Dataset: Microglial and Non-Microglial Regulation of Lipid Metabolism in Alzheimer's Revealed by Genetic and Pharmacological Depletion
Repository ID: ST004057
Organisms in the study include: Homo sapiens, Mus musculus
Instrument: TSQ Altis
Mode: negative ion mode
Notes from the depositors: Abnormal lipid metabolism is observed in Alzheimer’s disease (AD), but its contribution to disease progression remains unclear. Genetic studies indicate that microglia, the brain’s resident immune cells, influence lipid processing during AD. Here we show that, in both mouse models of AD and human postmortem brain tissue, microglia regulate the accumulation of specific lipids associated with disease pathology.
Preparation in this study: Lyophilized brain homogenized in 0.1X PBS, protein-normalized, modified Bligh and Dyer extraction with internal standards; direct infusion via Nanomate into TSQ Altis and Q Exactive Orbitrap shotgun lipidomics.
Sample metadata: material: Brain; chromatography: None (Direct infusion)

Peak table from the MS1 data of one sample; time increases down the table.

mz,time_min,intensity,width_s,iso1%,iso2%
960.8,0.44,7.6e3,4,-,-
847.8,0.45,1.9e4,4,-,-
903.9,0.45,1.8e4,11,-,-
912.8,0.45,1.5e4,14,-,-
722.8,0.45,1.1e4,8,-,-
841.8,0.47,1.5e4,5,-,-
924.6,0.47,1.5e4,5,-,-
616.3,0.47,1.5e4,14,-,-
935.9,0.47,1.4e4,3,-,-
644.1,0.48,1.9e4,9,-,-
925.5,0.48,1.7e4,5,-,-
656.3,0.49,1.9e4,14,-,-
968.6,0.49,1.9e4,9,-,-
980.4,0.49,1.7e4,10,-,-
971.3,0.49,1.6e4,14,-,-
647.4,0.49,1.5e4,13,-,-
978.0,0.49,1.4e4,14,-,-
937.7,0.49,1.0e4,5,-,-
849.0,0.51,1.8e4,6,-,-
677.7,0.51,1.8e4,6,-,-
676.2,0.52,1.9e4,13,-,-
820.0,0.52,1.8e4,7,-,-
968.1,0.52,1.6e4,4,-,-
650.7,0.52,1.5e4,6,-,-
842.8,0.53,1.8e4,7,-,-
611.7,0.53,1.7e4,8,-,-
759.6,0.53,1.6e4,8,-,-
747.8,0.53,1.6e4,6,-,-
618.7,0.53,1.2e4,6,-,-
996.5,0.55,1.9e4,10,-,-
897.1,0.55,1.7e4,14,-,-
955.4,0.56,1.7e4,7,-,-
939.0,0.56,1.7e4,6,-,-
715.6,0.56,1.6e4,7,-,-
866.6,0.57,1.6e4,3,-,-
696.8,0.57,1.6e4,5,-,-
954.8,0.57,1.2e4,5,-,-
812.7,0.59,1.7e4,6,-,-
913.2,0.59,1.7e4,6,-,-
644.7,0.59,1.0e4,8,-,-
614.2,0.60,1.8e4,13,-,-
707.6,0.60,1.7e4,5,-,-
612.5,0.60,1.5e4,12,-,-
829.0,0.61,1.9e4,5,-,-
895.8,0.61,1.9e4,6,-,-
916.9,0.61,1.7e4,17,-,-
952.3,0.61,1.6e4,13,-,-
650.3,0.61,1.6e4,9,-,-
923.9,0.61,1.4e4,10,-,-
983.4,0.63,1.9e4,6,-,-
933.5,0.63,1.9e4,5,-,-
758.7,0.63,1.8e4,9,-,-
996.8,0.63,1.6e4,9,-,-
654.1,0.63,1.5e4,7,-,-
867.8,0.63,1.5e4,6,-,-
714.4,0.64,1.9e4,5,-,-
894.6,0.64,1.8e4,6,-,-
646.9,0.64,1.7e4,8,-,-
964.1,0.64,1.6e4,6,-,-
881.0,0.64,1.6e4,7,-,-
735.5,0.65,1.8e4,10,73,-
619.3,0.65,1.7e4,18,-,-
695.8,0.65,1.7e4,6,-,-
956.0,0.65,1.6e4,11,-,-
988.9,0.65,1.5e4,6,-,-
976.8,0.65,1.2e4,8,-,-
620.0,0.67,1.8e4,5,-,-
976.3,0.67,1.7e4,6,-,-
745.2,0.67,1.7e4,10,-,-
905.5,0.67,1.5e4,15,-,-
618.5,0.67,1.3e4,3,-,-
663.8,0.69,1.9e4,12,-,-
786.9,0.69,1.6e4,10,-,-
610.8,0.71,1.7e4,5,-,-
936.5,0.71,1.6e4,4,-,-
939.9,0.71,1.5e4,6,-,-
637.8,0.71,7.3e3,5,-,-
968.0,0.72,1.8e4,7,-,-
969.9,0.72,1.7e4,18,-,-
890.9,0.72,1.7e4,7,-,-
663.3,0.72,1.5e4,13,-,-
650.1,0.72,1.5e4,7,-,-
993.9,0.72,1.5e4,5,-,-
638.7,0.72,1.1e4,5,-,-
610.2,0.73,1.8e4,9,-,-
913.8,0.75,1.8e4,11,-,-
868.0,0.75,1.8e4,14,-,-
784.9,0.75,1.7e4,14,-,-
950.0,0.75,1.6e4,5,-,-
646.9,0.75,1.2e4,14,-,-
618.7,0.76,1.2e4,9,-,-
934.0,0.78,1.8e4,10,-,-
616.2,0.78,1.8e4,6,-,-
618.1,0.78,1.6e4,10,-,-
699.6,0.78,1.6e4,11,-,-
933.4,0.78,1.4e4,7,-,-
995.9,0.79,1.9e4,8,-,-
760.3,0.79,1.8e4,5,-,-
991.7,0.79,1.8e4,6,-,-
660.8,0.79,1.3e4,6,-,-
